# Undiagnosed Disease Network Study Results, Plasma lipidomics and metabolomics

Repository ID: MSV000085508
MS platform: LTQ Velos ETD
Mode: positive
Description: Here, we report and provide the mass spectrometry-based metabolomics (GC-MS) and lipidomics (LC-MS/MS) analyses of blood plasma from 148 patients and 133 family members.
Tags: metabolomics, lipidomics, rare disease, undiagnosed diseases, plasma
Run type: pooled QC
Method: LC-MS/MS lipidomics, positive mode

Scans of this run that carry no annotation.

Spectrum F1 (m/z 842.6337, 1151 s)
```
659.5331;15
783.4905;100
784.5995;74
```

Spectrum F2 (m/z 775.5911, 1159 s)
```
592.6013;18
715.8729;12
716.5798;100
```

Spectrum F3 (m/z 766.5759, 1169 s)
```
184.0812;100
526.3648;12
625.5596;55
```

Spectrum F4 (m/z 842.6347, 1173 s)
```
183.9971;11
782.6026;7
783.5707;25
784.6365;100
```

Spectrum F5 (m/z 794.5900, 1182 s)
```
184.0658;100
185.0473;16
526.3679;4
527.3630;6
735.5307;18
```

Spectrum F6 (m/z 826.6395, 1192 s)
```
183.9935;30
186.1247;5
307.3033;9
308.1875;9
462.4641;6
464.4354;14
504.3903;10
528.2650;5
627.6567;5
685.1310;5
730.5833;5
764.6601;12
765.5009;5
767.5717;95
768.5612;100
799.6823;5
808.6027;11
809.3901;6
```

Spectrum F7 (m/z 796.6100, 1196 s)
```
184.0756;100
185.0308;16
736.5365;14
```

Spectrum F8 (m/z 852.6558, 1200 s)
```
478.5084;13
489.5903;5
490.4491;5
669.5445;8
731.0233;6
751.2752;9
755.5296;4
768.5646;6
792.6048;7
793.5068;59
794.6973;100
802.6424;5
817.6698;4
823.6112;5
832.5380;5
834.7996;7
```

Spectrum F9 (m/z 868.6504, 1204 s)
```
307.2883;7
809.4482;4
810.5836;100
```

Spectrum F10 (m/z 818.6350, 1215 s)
```
184.0342;19
759.4518;17
760.5538;100
```

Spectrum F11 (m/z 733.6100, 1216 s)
```
184.0728;100
185.0764;25
186.0772;11
```

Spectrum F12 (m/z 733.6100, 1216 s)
```
184.0423;100
185.0055;27
186.0616;10
715.6100;18
```

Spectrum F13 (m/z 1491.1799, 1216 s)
```
731.6326;54
732.6344;45
760.6213;79
761.5914;69
774.6093;8
775.6910;8
943.6460;89
944.6667;100
```

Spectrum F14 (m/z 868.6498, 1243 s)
```
502.3813;5
808.5688;11
809.5503;16
810.7814;100
```

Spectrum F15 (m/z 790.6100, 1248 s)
```
184.0730;100
185.0765;42
186.0773;39
187.0810;8
```

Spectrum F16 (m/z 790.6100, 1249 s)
```
184.0734;100
185.0628;39
186.0127;35
187.0423;7
```

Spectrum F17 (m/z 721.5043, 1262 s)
```
184.0730;100
185.0766;25
186.0773;17
280.2992;6
```

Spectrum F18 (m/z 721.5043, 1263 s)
```
184.0676;100
185.1146;24
185.9977;12
280.2964;4
480.3439;5
596.6025;4
597.6178;13
```

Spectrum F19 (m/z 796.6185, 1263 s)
```
184.0338;100
185.0065;4
613.5145;8
653.6381;7
654.5546;35
655.5444;55
737.4758;46
```

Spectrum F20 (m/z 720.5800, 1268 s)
```
184.0621;100
185.0518;29
186.0217;11
479.3844;8
```

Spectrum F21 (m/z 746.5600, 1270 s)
```
184.0751;94
185.0583;14
603.5979;8
604.6014;15
605.5872;100
728.8296;7
```

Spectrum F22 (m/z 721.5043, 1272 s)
```
184.0728;100
185.0765;25
186.0776;12
```

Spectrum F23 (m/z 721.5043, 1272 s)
```
183.9910;100
185.0136;26
186.1112;15
598.5944;8
663.5031;5
705.4446;29
```

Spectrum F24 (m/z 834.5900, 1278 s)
```
146.9816;45
629.5500;25
651.5312;100
775.5239;47
834.5974;24
```

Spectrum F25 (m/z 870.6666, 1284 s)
```
309.3304;8
811.6933;10
812.6393;100
```

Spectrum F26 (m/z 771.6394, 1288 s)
```
184.0591;100
711.5842;13
753.6388;14
```

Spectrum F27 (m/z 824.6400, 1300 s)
```
184.0345;100
185.0260;23
186.0485;8
641.5923;8
764.5907;18
765.5626;38
781.4919;7
824.6287;11
```

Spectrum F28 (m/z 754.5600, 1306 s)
```
361.2656;16
362.2458;23
363.2288;15
392.2870;70
393.2730;100
394.2634;52
613.6169;4
735.6013;6
736.5471;36
```

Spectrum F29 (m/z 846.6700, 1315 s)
```
184.0901;14
786.7157;4
787.6700;21
788.6831;100
```

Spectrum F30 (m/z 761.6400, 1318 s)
```
184.0004;100
185.0352;29
186.0450;11
743.6142;21
```

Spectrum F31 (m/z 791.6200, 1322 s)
```
184.0730;100
185.0765;28
186.0773;18
```

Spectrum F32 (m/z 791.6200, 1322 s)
```
184.0548;100
185.0532;28
186.0396;14
```

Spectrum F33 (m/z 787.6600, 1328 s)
```
184.0293;100
185.0673;20
186.1288;9
769.7280;20
```

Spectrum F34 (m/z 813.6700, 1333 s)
```
184.1008;100
185.0888;21
186.0763;5
794.7334;13
795.7388;18
```

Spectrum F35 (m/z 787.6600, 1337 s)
```
184.0592;100
185.0549;24
186.0523;8
769.7839;20
```

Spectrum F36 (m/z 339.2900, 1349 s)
```
81.0697;18
95.1028;24
97.0971;15
109.0845;18
111.1408;8
121.0953;23
123.0809;8
125.1008;6
135.0885;29
137.0842;7
139.1777;7
149.1547;20
165.1817;8
177.1783;7
247.2090;49
265.2310;100
321.3252;7
339.2917;46
```

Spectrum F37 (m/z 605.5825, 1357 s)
```
299.2857;65
346.3784;55
569.7653;5
570.6287;76
586.7340;5
588.5693;100
```

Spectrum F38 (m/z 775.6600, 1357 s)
```
184.0433;100
185.0052;21
185.9991;5
756.6341;16
757.6368;8
```

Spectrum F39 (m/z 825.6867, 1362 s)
```
184.0504;100
765.6703;6
766.6154;16
807.7106;24
```

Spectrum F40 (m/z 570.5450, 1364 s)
```
121.1477;5
123.0591;5
135.0859;10
137.1377;6
149.1358;8
151.1804;5
207.2198;4
225.1932;51
254.2769;23
272.3165;100
299.2503;39
328.3042;16
371.1952;6
496.5309;12
551.5714;53
552.5824;29
553.5204;9
```

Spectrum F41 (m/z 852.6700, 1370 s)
```
184.0730;100
185.0444;19
186.0629;4
792.6688;11
793.6021;17
```

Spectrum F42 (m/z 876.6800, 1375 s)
```
184.0032;100
577.5792;4
816.5742;18
817.5606;8
```

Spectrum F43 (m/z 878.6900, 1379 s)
```
184.0409;100
185.0094;20
186.0054;6
591.4082;4
818.5987;5
```

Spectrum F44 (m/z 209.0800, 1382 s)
```
149.0151;100
167.0243;52
191.0044;81
```

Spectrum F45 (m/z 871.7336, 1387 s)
```
309.3040;7
310.2010;4
633.5629;5
688.5262;100
689.5902;18
812.5223;60
813.6960;55
853.6630;8
871.7299;23
```

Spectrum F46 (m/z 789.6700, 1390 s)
```
184.0475;100
185.0127;16
770.6481;16
771.6397;9
```

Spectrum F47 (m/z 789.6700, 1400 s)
```
184.0848;100
185.0117;22
186.0509;6
770.6409;7
771.6412;15
```

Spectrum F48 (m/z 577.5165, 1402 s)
```
121.1468;2
135.0748;5
137.0916;3
149.1182;3
151.0804;4
163.1063;2
165.1745;3
221.2785;3
239.2245;23
247.2412;10
265.2350;42
313.2625;23
321.2731;9
341.3066;4
503.4886;4
558.5612;11
559.6499;8
577.5140;100
```

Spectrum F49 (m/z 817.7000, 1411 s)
```
184.0343;100
185.0212;28
186.0190;12
799.6965;15
```

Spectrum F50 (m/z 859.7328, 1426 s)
```
184.0129;13
385.2787;11
386.3375;10
413.3215;10
469.3965;17
474.3593;62
475.3688;72
574.4647;15
621.3842;22
676.5687;17
695.7243;8
799.7938;13
800.6964;14
823.7544;35
824.7950;22
829.8635;100
830.7292;30
841.6288;76
```

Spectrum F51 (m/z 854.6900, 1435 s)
```
184.0349;100
185.0777;9
794.7339;8
795.6685;20
```

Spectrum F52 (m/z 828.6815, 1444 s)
```
184.0469;100
768.6703;17
769.7081;9
828.6716;14
```

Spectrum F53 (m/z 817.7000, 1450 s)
```
184.0621;100
185.0664;27
186.0587;10
799.6967;32
```

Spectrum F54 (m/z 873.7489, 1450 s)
```
184.1460;17
309.1646;66
310.2167;36
576.4659;16
599.5225;15
634.5112;26
635.3962;100
690.6565;27
691.6807;19
814.7183;26
815.6691;40
837.8037;46
838.7110;48
839.6998;16
843.9443;19
855.6501;99
856.7874;25
873.7576;93
```

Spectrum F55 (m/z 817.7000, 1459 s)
```
184.0647;100
185.0640;28
186.0572;9
799.7850;32
```

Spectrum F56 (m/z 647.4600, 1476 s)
```
347.1676;7
385.2379;11
441.2721;100
591.3748;34
```

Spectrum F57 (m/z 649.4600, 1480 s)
```
347.1982;4
348.1642;5
385.2330;6
386.2381;8
441.2640;43
442.2816;100
443.2662;34
592.3956;33
593.3992;22
```

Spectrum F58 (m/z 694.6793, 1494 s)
```
311.3472;10
618.7437;11
634.4787;6
635.9227;4
636.6584;31
658.7536;13
676.0801;5
676.7166;100
677.6580;18
```

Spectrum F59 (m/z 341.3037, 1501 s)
```
81.1159;26
85.1050;9
95.0775;36
97.1077;39
109.0834;31
111.1420;23
123.0881;22
125.1129;5
137.0987;15
151.1985;9
153.1579;4
165.1500;4
249.2611;15
267.2133;52
285.2569;92
341.3081;100
```

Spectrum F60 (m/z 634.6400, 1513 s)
```
252.2685;12
253.2721;13
264.2685;90
265.2715;100
266.2805;25
282.2790;25
283.2820;27
284.2875;5
368.3886;12
369.3917;5
615.6261;6
616.6370;20
634.6439;6
```
